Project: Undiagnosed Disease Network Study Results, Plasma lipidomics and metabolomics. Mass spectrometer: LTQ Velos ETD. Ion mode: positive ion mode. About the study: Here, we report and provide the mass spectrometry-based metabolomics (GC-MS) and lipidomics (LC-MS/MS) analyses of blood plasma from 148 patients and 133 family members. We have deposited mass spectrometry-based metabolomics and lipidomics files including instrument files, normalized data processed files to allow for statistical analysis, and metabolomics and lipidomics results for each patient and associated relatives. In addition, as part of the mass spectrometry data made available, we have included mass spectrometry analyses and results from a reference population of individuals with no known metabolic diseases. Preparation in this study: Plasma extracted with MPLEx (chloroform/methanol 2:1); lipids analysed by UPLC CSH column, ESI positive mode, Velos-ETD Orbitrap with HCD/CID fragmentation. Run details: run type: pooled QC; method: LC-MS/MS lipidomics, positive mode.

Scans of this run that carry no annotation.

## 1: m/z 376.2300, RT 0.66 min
mz,intensity
97.0577,8
99.0428,36
111.1493,10
113.1020,13
123.1618,7
157.0418,52
313.1731,7
341.1807,30
358.2260,20
359.2149,100

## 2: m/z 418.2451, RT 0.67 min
mz,intensity
99.0052,9
275.1584,10
331.2632,16
357.3112,12
359.2154,21
375.2754,10
383.2169,14
384.2013,17
401.2152,100
402.1821,44

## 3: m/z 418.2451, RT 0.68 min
mz,intensity
99.0775,12
113.0685,7
123.1234,8
157.1275,7
341.1302,12
355.2249,12
373.2118,7
383.1882,23
400.3663,25
401.1898,100

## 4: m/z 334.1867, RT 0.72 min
mz,intensity
97.1261,56
99.1210,18
109.1092,18
149.0401,22
157.0804,21
167.1762,16
169.1551,36
171.1281,29
316.2587,41
317.2666,100

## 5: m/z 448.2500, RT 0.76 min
mz,intensity
97.0749,14
99.0061,23
109.0253,13
113.0310,15
157.1211,15
169.1485,28
318.2056,33
413.2979,28
430.4402,31
431.2013,100

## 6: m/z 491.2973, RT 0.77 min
mz,intensity
111.0965,23
115.1234,15
123.1124,16
141.1484,17
157.1248,17
362.2812,43
432.2503,31
457.2873,33
474.3752,75
475.2085,100

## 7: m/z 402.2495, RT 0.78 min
mz,intensity
271.1811,17
283.2212,18
305.0688,9
329.1374,17
343.2301,21
357.3004,14
361.3238,10
367.3017,13
385.2431,100
386.2336,77

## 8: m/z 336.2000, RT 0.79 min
mz,intensity
97.0649,46
99.0440,74
101.0603,47
115.0754,98
131.0706,66
138.0922,61
186.0472,41
190.0846,43
222.1487,96
318.2081,100

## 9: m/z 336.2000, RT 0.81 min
mz,intensity
115.1210,11
123.1411,15
157.0706,7
278.2183,7
290.2609,7
292.2269,6
300.2589,10
301.0923,14
318.1717,100
319.1319,45

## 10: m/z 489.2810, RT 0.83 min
mz,intensity
255.1225,10
359.2079,18
401.1497,23
429.1317,20
431.1939,15
445.2545,20
454.2961,17
471.2421,89
472.3352,98
480.7239,100

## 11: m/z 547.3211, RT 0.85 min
mz,intensity
417.1859,36
427.1508,10
459.2053,10
470.3168,11
487.2688,17
512.2226,14
528.6280,19
529.3481,54
530.2520,51
547.3181,100

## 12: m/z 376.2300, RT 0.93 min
mz,intensity
97.0950,11
99.0258,38
101.0296,7
113.0333,9
157.0552,53
169.0973,9
299.1311,9
341.1423,39
358.3006,26
359.1707,100

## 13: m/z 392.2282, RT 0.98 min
mz,intensity
99.0478,21
109.1177,10
113.0943,27
115.0735,12
157.0087,24
329.1444,10
341.2567,8
357.2350,28
374.1955,53
375.1666,100

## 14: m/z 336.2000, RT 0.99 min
mz,intensity
115.0116,11
123.1559,18
222.1134,13
276.1609,19
278.2822,13
285.1607,11
290.2394,12
301.2247,12
318.2162,100
319.2399,43

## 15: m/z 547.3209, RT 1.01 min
mz,intensity
417.2145,71
427.2368,19
449.1378,22
459.1521,23
487.2567,26
489.3354,33
503.2113,21
512.2547,34
529.2920,99
530.2297,100

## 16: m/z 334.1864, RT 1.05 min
mz,intensity
97.0975,21
101.0532,30
109.0086,20
113.0833,16
115.0209,21
149.1367,17
167.1024,19
169.0233,27
316.3160,46
317.1623,100

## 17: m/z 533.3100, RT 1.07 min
mz,intensity
113.0598,14
123.0413,15
255.1189,11
288.9092,31
300.9088,20
304.9040,12
347.9222,34
415.8583,24
474.8713,100
492.8853,25

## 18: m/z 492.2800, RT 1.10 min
mz,intensity
113.1122,16
123.1374,18
157.0181,30
248.2018,16
362.1960,50
432.3221,20
457.2981,35
474.3525,68
475.2187,100
492.2756,87

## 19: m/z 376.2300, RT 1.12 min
mz,intensity
97.0865,10
99.0393,33
113.0506,12
141.0785,7
157.0531,59
169.1324,8
299.0880,7
341.2225,47
358.3480,28
359.1709,100

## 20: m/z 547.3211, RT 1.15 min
mz,intensity
417.3468,42
459.2942,23
487.1893,30
489.3095,25
503.2947,21
511.3794,24
512.2822,26
528.7684,27
529.4785,100
530.2672,65

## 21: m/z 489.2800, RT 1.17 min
mz,intensity
359.2620,21
401.1746,23
412.2371,13
429.1995,21
431.0992,23
443.3170,13
454.2639,21
471.1761,100
472.3320,100
480.7270,72

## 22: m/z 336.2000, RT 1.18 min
mz,intensity
111.1526,11
115.1318,10
123.1218,9
131.0602,9
276.1701,12
290.2371,16
300.2193,14
301.2000,9
318.1794,100
319.2665,58

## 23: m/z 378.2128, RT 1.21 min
mz,intensity
97.1131,40
99.1202,67
111.1404,30
113.1437,35
115.0952,42
157.0644,29
248.2446,34
360.1512,90
361.2341,80
378.2098,100

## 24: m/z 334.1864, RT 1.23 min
mz,intensity
97.0288,25
113.1214,21
115.0585,28
123.0536,19
157.1355,17
169.1136,19
171.1135,23
299.1445,22
316.1519,54
317.2342,100

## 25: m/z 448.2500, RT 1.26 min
mz,intensity
97.0938,16
99.0175,15
113.0575,15
115.0055,22
122.9730,17
169.0014,26
318.1586,36
413.2311,31
430.2361,22
431.1688,100

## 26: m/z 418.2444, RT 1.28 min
mz,intensity
289.2378,16
319.2188,12
320.9746,11
342.2699,14
359.0072,33
373.3912,14
375.3201,15
384.2048,22
401.2940,100
402.2569,69

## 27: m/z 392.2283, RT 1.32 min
mz,intensity
97.0793,18
99.0588,26
111.0707,13
113.1185,24
157.0872,29
262.0187,11
341.2397,12
357.1790,33
374.2427,57
375.2054,100

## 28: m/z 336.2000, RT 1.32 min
mz,intensity
99.0439,49
101.0598,49
115.0751,72
131.0704,92
138.0926,67
162.0100,47
164.1074,86
204.1188,46
204.1371,49
318.2072,100

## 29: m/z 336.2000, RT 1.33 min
mz,intensity
101.1197,7
115.0467,6
222.0591,7
248.0923,6
276.1578,8
278.1250,10
301.2351,8
318.2643,61
319.1734,32
336.2030,100

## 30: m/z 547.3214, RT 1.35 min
mz,intensity
417.2131,71
459.1917,41
487.2910,44
489.4061,23
503.1454,24
511.3523,21
512.3143,31
528.8233,73
529.5138,100
530.3622,99

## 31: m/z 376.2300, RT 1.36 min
mz,intensity
97.0648,10
98.9964,32
113.0933,13
141.1423,7
157.0349,63
299.0869,11
341.1396,44
358.3379,27
359.1317,100
376.2246,23

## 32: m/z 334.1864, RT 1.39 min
mz,intensity
97.0839,27
101.1033,24
113.1341,17
115.0454,28
149.1268,13
169.1153,34
171.1047,22
299.1482,14
316.2282,64
317.1501,100

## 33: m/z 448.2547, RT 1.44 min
mz,intensity
97.1152,11
99.1180,12
115.0887,15
123.1421,16
157.1667,11
169.1130,20
318.2444,32
371.2753,12
413.2952,28
431.1259,100

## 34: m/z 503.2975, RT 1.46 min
mz,intensity
286.1732,15
371.2615,14
373.1938,17
405.0371,20
415.2779,16
443.1306,15
459.3549,21
468.3159,21
485.2729,87
486.2261,100

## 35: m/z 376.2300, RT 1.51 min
mz,intensity
99.0228,31
111.0521,7
113.0461,12
123.1072,7
157.0204,47
299.1367,8
341.1555,39
358.2425,17
359.1559,100
376.2314,19

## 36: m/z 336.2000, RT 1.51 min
mz,intensity
97.0645,61
101.0596,34
106.0229,36
115.0757,60
123.0807,67
131.0699,41
138.0924,37
164.1073,52
222.1504,59
318.2119,100

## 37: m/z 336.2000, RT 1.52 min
mz,intensity
101.1148,9
113.0146,7
115.0755,8
123.1007,11
164.1468,6
248.2510,8
290.2852,6
301.2048,7
318.2060,100
319.1352,30

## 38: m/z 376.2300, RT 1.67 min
mz,intensity
97.1180,9
98.9913,35
113.0628,12
123.0493,8
157.0287,54
169.0924,8
299.2163,8
341.1229,41
358.3710,29
359.2325,100

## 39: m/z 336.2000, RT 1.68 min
mz,intensity
115.1421,11
123.1312,15
248.1487,7
276.2189,17
278.2656,10
290.2524,7
300.3394,12
301.1888,9
318.2275,100
319.1784,55

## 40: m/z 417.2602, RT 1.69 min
mz,intensity
97.0531,7
99.1363,11
123.0230,7
169.1620,7
341.3160,10
355.1173,8
373.2480,7
383.2689,21
400.3430,19
401.2222,100

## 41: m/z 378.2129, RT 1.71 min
mz,intensity
95.0406,31
97.1201,52
98.9844,80
101.0202,46
113.1114,38
115.0757,40
157.1366,44
248.1701,33
360.2479,79
361.1295,100

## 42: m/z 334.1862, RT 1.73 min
mz,intensity
97.1250,23
113.0673,15
123.1042,14
149.1649,13
157.0408,13
169.1063,22
171.1485,23
257.1986,13
316.2346,34
317.2802,100

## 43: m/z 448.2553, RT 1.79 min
mz,intensity
99.0746,16
113.0625,12
115.0936,14
123.1240,13
157.0217,13
169.0322,23
318.1774,34
413.0724,34
430.2599,23
431.1926,100

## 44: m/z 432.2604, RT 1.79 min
mz,intensity
303.2517,10
373.2574,16
375.3255,16
387.3859,8
389.2099,8
397.2950,13
398.2602,17
415.3296,69
416.2724,100
424.6744,10

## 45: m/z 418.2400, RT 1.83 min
mz,intensity
99.0692,13
113.0727,6
157.1330,7
341.1377,12
355.3257,6
358.2771,7
373.2214,10
383.1569,25
400.3149,26
401.2203,100

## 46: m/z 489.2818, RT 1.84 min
mz,intensity
359.1746,48
401.2023,18
412.3464,16
429.3146,18
431.4211,16
443.4377,17
454.1942,29
471.2591,98
472.2721,100
480.8913,86

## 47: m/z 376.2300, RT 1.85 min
mz,intensity
97.1064,9
99.0410,37
111.0975,8
113.0330,12
115.1527,8
123.1528,7
157.0591,48
169.1658,11
341.2101,38
359.1718,100

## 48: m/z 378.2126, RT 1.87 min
mz,intensity
97.1276,63
99.0757,67
101.1254,39
113.0614,40
115.1287,45
141.0133,50
157.0518,43
248.1527,41
360.3318,100
361.1945,83

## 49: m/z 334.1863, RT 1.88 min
mz,intensity
97.0939,24
99.1287,24
113.1555,21
115.1287,17
157.0415,20
167.1183,21
169.1355,27
171.1337,35
316.2245,30
317.1765,100

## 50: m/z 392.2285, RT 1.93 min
mz,intensity
97.1197,19
99.0605,31
113.0493,32
123.0393,13
157.1310,26
329.2261,14
341.3289,11
357.2542,39
374.2112,78
375.1819,100

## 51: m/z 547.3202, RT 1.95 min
mz,intensity
417.3593,38
427.2270,15
459.2945,17
487.3582,14
489.3737,17
512.2707,21
528.6024,20
529.4003,50
530.3996,36
547.3189,100

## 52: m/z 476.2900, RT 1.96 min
mz,intensity
113.0878,7
123.0966,8
157.0387,6
346.1672,13
399.1652,10
416.2390,5
431.2601,4
441.1340,18
458.3683,15
459.2217,100

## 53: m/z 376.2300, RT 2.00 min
mz,intensity
97.1277,16
99.0362,32
113.1138,10
115.1065,8
123.1571,10
157.0253,53
331.2141,9
341.1808,35
358.3239,23
359.1722,100

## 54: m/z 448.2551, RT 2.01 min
mz,intensity
97.0681,16
109.0917,17
114.9981,19
122.9706,17
169.0527,29
318.1872,40
413.2938,39
430.3275,32
431.2063,100
448.2504,38

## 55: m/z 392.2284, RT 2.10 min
mz,intensity
97.0248,16
98.9899,21
111.0394,15
113.0502,22
115.0641,14
157.0867,20
346.8989,27
357.2519,36
374.1680,72
375.1877,100

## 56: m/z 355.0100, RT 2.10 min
mz,intensity
143.0820,2
247.0935,13
251.0015,2
265.0170,4
293.0124,2
294.9915,21
309.0070,18
311.0226,2
337.0025,2
355.0123,100

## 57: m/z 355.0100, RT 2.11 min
mz,intensity
239.0613,5
247.1259,13
293.0465,37
295.0097,52
309.0224,100
311.0239,12
337.0315,58

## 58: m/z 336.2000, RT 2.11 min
mz,intensity
97.0643,100
99.0437,75
101.0598,57
123.0805,69
131.0695,83
138.0921,79
204.1378,61
222.1477,68
318.2110,99
318.2472,78

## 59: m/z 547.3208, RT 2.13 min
mz,intensity
417.3626,18
487.1361,12
489.2569,7
512.3972,9
515.6244,7
529.2139,40
530.1201,50
535.6630,7
538.7581,100
539.3889,28

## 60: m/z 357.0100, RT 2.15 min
mz,intensity
143.0817,2
247.0928,11
252.9977,2
267.0132,3
295.0096,2
296.9875,17
311.0031,16
313.0191,1
338.9984,1
357.0091,100

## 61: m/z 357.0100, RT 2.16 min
mz,intensity
247.1187,10
295.0568,39
296.0010,6
296.9880,54
297.9538,6
310.9521,100
312.0078,8
313.0744,10
339.1116,52
340.1537,12

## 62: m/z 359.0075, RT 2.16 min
mz,intensity
247.2156,10
296.0577,12
297.0392,55
297.9864,9
299.0663,53
313.0421,100
314.0663,12
340.1301,17
341.0459,78
342.0459,18

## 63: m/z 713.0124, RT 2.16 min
mz,intensity
247.0924,4
296.9872,2
310.9999,3
355.0119,100
356.0152,12
357.0090,80
358.0110,19
359.0077,86
713.0131,17

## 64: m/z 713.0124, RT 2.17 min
mz,intensity
354.9873,74
355.9991,9
356.9687,59
358.0680,27
358.9890,56
667.0168,34
677.4083,7
694.1292,11
695.2654,100
696.2685,23

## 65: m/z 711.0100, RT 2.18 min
mz,intensity
355.0232,7
357.0115,6
665.0950,3
675.4496,6
676.4512,2
692.4055,3
693.4617,100
694.4266,34

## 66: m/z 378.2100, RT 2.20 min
mz,intensity
99.0690,3
258.7845,3
273.9055,8
294.8200,5
332.9577,6
354.8460,18
355.7434,3
361.0858,3
369.3300,100
370.1743,3

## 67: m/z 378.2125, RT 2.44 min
mz,intensity
97.1253,26
99.0732,39
113.1359,18
115.1042,27
157.1502,21
248.1991,23
360.3849,44
361.2607,50
369.2074,100
369.8202,22

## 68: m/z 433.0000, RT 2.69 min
mz,intensity
104.9922,44
133.0861,14
177.1124,4
186.9956,100
268.9152,3
268.9986,20
415.2535,5

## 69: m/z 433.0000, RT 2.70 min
mz,intensity
268.9470,100
350.9794,13
415.2174,52
416.2356,23

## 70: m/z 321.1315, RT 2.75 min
mz,intensity
207.1110,10
221.1643,10
233.1309,28
238.9552,26
261.0534,31
263.1956,13
275.1906,10
277.0923,42
285.1983,9
303.1920,100

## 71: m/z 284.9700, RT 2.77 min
mz,intensity
104.9924,26
120.9663,100
123.0419,8
164.9296,16
202.8861,57
202.9695,23
203.0295,10
226.0266,14
243.1119,9
252.1574,9

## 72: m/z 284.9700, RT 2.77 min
mz,intensity
120.9408,8
154.1176,2
197.1228,5
202.9591,100
225.0802,5
226.0837,4
226.9854,2
240.9384,2
267.0372,7

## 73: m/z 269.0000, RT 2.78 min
mz,intensity
104.9922,100
186.9123,6
186.9956,28

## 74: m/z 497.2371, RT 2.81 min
mz,intensity
237.0593,22
253.1319,37
325.2196,23
367.1847,100
383.1259,28
409.3188,37
415.0901,42
423.1779,29
437.3163,45
479.2756,40

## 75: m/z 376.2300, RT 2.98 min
mz,intensity
97.0972,15
99.0504,36
113.0673,7
115.0950,10
157.0696,55
169.1345,9
341.1702,42
358.3227,28
359.1683,100
376.2339,42

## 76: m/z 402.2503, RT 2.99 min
mz,intensity
271.0897,18
283.3383,14
329.1492,16
343.1392,30
357.2263,13
359.2657,14
367.1699,21
368.2678,12
385.2366,100
386.2047,70

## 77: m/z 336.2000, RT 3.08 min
mz,intensity
97.0648,64
101.0593,43
123.0809,67
164.1060,43
168.1031,53
204.1386,71
222.1476,45
277.1418,48
318.2088,100
318.2531,43

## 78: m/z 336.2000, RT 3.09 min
mz,intensity
99.0856,9
101.1297,8
164.2001,11
222.2427,14
277.2034,32
278.2043,9
300.2210,8
301.1024,17
318.2226,100
319.1519,31

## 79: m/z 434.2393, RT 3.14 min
mz,intensity
97.0966,14
99.1268,18
113.0491,12
115.0457,11
157.1496,16
357.2505,11
383.2297,11
399.1975,36
416.4489,56
417.2067,100

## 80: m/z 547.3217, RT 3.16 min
mz,intensity
417.2299,14
459.2586,10
471.3053,5
487.1809,14
489.3687,7
503.3736,6
512.3219,11
529.2744,58
530.2911,50
547.3177,100

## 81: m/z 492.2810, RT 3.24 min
mz,intensity
111.0991,12
123.0719,17
157.0799,13
362.1537,31
392.8343,11
432.2178,20
457.1904,32
474.3128,38
475.2911,64
492.2765,100

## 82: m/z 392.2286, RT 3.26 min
mz,intensity
97.1356,20
99.0302,26
113.0471,26
115.0175,14
123.1138,13
157.0011,29
356.2048,17
357.2084,44
374.3014,79
375.1985,100

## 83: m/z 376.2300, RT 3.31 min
mz,intensity
97.0222,9
99.0361,35
113.0375,10
115.0624,7
157.0688,34
209.2109,7
341.1726,34
358.1626,20
359.1458,100
376.2349,44

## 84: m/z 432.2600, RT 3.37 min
mz,intensity
99.0358,5
111.0599,4
113.1042,4
369.2208,4
381.2337,4
387.1550,20
397.2329,11
414.4939,15
415.2501,100
432.2554,12

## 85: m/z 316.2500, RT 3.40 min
mz,intensity
85.0632,11
155.1144,5
257.1884,58
298.2300,1
299.1546,8
316.2547,100

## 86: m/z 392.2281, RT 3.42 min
mz,intensity
97.1035,19
99.0763,24
113.1260,29
115.0484,14
122.9968,13
157.0326,19
337.0617,16
357.1557,32
374.2891,56
375.2061,100

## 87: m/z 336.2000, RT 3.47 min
mz,intensity
97.0648,47
99.0439,56
118.9965,34
123.0805,59
131.0711,41
162.1281,31
183.0315,31
198.0130,38
198.1218,32
318.2047,100

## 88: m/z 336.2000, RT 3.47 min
mz,intensity
97.1271,11
101.0286,8
111.0937,8
115.1072,11
222.1280,10
248.2472,7
276.2453,12
292.2364,9
318.1935,100
319.1251,35

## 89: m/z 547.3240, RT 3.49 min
mz,intensity
417.2153,34
459.3034,17
487.2961,35
488.6688,12
489.3936,13
503.3562,13
511.4619,16
512.4017,22
529.1912,100
530.2346,55

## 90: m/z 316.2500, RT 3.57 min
mz,intensity
85.0508,20
155.1790,8
169.0489,3
239.1626,12
257.2027,100
258.2345,3
271.1299,7
281.2287,10
298.2105,13
299.1442,90

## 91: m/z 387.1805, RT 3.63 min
mz,intensity
97.0695,4
105.0496,100
118.9880,5
126.9744,17
144.9922,5
233.0824,5
263.0648,15
265.0710,8
281.0507,46
369.1617,9

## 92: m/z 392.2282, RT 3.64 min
mz,intensity
99.0878,24
112.9977,21
115.0792,14
157.0850,26
171.1421,11
280.1752,11
332.1391,14
357.1701,36
374.2650,54
375.2140,100

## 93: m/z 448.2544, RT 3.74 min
mz,intensity
99.0278,16
113.0466,16
115.1092,14
123.0869,16
169.0593,23
318.1863,40
371.1966,20
413.1632,35
430.4445,37
431.2091,100

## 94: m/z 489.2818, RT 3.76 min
mz,intensity
359.2463,17
429.2131,21
431.2219,8
443.3474,12
453.3875,12
454.2765,21
471.3381,100
472.2596,76
480.7795,63
481.5287,8

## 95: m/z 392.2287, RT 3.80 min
mz,intensity
99.0054,23
113.1189,20
157.0890,18
329.2455,10
332.0872,10
336.9790,12
356.3465,10
357.2388,30
374.2684,63
375.1777,100

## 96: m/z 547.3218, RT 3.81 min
mz,intensity
417.1770,36
449.0455,12
459.3887,15
487.3559,28
489.3921,19
503.3090,15
511.4598,16
512.2462,18
529.2809,100
530.3392,65

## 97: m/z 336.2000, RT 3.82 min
mz,intensity
97.0675,11
101.1359,9
115.1064,9
123.1266,7
222.2215,7
248.2678,8
276.2372,19
278.2411,14
318.2110,100
319.1743,39

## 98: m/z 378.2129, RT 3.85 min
mz,intensity
97.1182,49
99.1303,64
101.1209,31
111.0389,30
113.1246,42
115.0786,28
157.1245,44
248.1772,35
360.1634,72
361.1852,100

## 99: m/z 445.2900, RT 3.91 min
mz,intensity
157.1068,3
253.1514,9
271.1840,100
271.8438,3
285.1604,3
399.2272,18
409.3317,8
427.2993,31
428.2345,7
429.0897,4

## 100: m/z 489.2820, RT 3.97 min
mz,intensity
359.3373,10
429.2281,17
431.1871,14
443.2833,10
445.2791,11
453.3013,11
454.3028,15
471.2245,100
472.1988,73
480.8478,53

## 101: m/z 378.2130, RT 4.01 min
mz,intensity
97.1104,54
99.1347,53
111.0417,55
113.1392,40
115.0413,75
141.1068,45
157.1184,84
346.4113,75
360.2108,100
361.1865,100

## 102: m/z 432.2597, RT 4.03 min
mz,intensity
99.1169,5
111.0426,5
113.0795,6
123.1669,5
302.2221,5
355.2087,7
369.1801,4
387.2728,6
397.3263,14
415.2721,100

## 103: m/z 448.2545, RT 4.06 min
mz,intensity
115.0375,15
141.1057,12
157.0686,15
169.0681,24
204.0892,12
318.2664,33
392.1628,30
413.3298,29
430.4090,56
431.2444,100

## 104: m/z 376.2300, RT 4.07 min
mz,intensity
97.0643,10
99.0598,34
113.0639,10
157.0899,45
169.0374,8
299.2138,8
331.3550,7
341.2181,31
358.3314,23
359.1725,100

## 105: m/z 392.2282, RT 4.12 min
mz,intensity
97.0919,15
99.0453,21
111.0496,12
113.0399,23
123.0977,11
157.0678,28
337.1719,13
357.1889,38
374.2406,60
375.1494,100

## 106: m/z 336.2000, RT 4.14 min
mz,intensity
206.1549,12
222.1431,8
276.1359,8
278.2556,8
290.1988,12
294.2295,9
300.1414,8
301.1070,10
318.2250,100
319.2546,52

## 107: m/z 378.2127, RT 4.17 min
mz,intensity
98.9775,87
113.1075,48
123.1212,36
141.1052,36
157.0457,63
231.2186,27
248.2237,54
342.9029,26
360.2386,91
361.1828,100

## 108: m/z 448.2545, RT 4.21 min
mz,intensity
99.0346,17
115.1069,15
123.0902,15
169.0996,27
318.1913,37
371.1305,16
392.0739,47
413.1840,33
430.3009,33
431.1590,100

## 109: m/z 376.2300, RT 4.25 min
mz,intensity
99.0232,30
111.1253,9
113.0951,12
115.1491,9
157.0042,46
169.1192,8
299.2206,7
341.1742,31
358.2196,25
359.1492,100

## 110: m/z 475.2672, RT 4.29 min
mz,intensity
113.0887,7
123.1349,9
157.1207,5
346.2342,12
399.2500,8
419.4294,10
441.2636,20
457.3388,6
458.3149,15
459.2676,100

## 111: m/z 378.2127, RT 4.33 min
mz,intensity
97.0428,44
99.0702,60
111.0799,27
113.0621,37
123.1272,31
141.1066,22
157.0910,28
248.1980,38
360.2537,82
361.1780,100

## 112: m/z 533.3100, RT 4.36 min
mz,intensity
403.1473,41
445.3060,15
473.2848,38
475.2770,22
497.4027,19
498.3150,29
515.2876,100
516.2880,57
521.9987,19
524.9020,49

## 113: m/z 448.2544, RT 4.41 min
mz,intensity
123.0363,11
169.0547,15
318.1494,20
355.7024,30
391.0562,33
392.0910,100
413.3026,15
430.2729,31
431.2225,53
448.2507,30

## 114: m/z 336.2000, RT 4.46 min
mz,intensity
97.1231,15
99.0063,14
123.1642,10
155.1413,9
258.0985,8
276.2004,19
278.2425,8
300.1890,8
318.1892,100
319.2033,34

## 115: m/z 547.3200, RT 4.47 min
mz,intensity
417.3038,39
459.3533,16
471.3647,14
487.2155,37
489.3745,21
503.2863,19
512.3323,38
528.6677,21
529.3954,100
530.3001,70

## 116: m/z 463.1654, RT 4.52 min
mz,intensity
147.1169,3
275.0085,21
351.0400,32
407.1024,100
463.1636,21

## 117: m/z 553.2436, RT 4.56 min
mz,intensity
309.1994,8
365.1927,7
423.2396,19
465.2216,8
493.2845,12
495.1917,100
534.3512,8
535.3492,26
544.1588,65
545.0088,8

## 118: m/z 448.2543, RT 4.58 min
mz,intensity
109.1040,11
115.0223,11
157.0694,11
169.0877,25
318.2289,25
355.7266,91
371.0728,13
413.3029,26
430.3556,37
431.2967,100
